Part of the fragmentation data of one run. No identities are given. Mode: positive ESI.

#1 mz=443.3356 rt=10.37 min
117.092[132] 133.083[87] 145.122[73] 199.079[73] 299.158[308] 399.249[999] 400.258[216] 441.284[94] 441.336[67] 443.334[694]

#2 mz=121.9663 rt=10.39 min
103.954[28] 121.968[999]

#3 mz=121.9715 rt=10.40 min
92.930[587] 103.096[999]

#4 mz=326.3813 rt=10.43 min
87.044[36] 90.977[40] 97.106[31] 125.110[31] 182.095[27] 186.216[41] 282.276[60] 324.329[88] 324.363[516] 326.378[999]

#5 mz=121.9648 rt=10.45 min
121.966[999] 122.097[173]

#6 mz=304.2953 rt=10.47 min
90.980[56] 91.055[159] 98.918[48] 105.033[39] 167.957[45] 199.080[46] 212.240[172] 249.208[42] 302.305[139] 304.299[999]

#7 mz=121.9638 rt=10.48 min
108.871[64] 121.966[999]

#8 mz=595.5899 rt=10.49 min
87.042[552] 119.083[541] 133.087[999] 282.279[812] 577.471[562] 581.450[906] 587.422[583] 592.453[614] 593.374[614] 593.452[604]

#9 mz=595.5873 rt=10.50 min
89.060[999] 133.087[802] 177.110[452] 282.278[539] 357.305[620] 421.236[415] 581.457[963] 584.925[430] 593.357[445] 593.591[612]

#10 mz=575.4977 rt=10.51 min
87.042[244] 89.061[297] 177.112[267] 227.122[142] 397.176[148] 556.507[165] 559.379[142] 573.359[396] 573.413[195] 575.490[999]

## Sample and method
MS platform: maXis
Study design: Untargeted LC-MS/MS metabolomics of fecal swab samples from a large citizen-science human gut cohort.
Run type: blank
Project: AmericanGut3K dataset
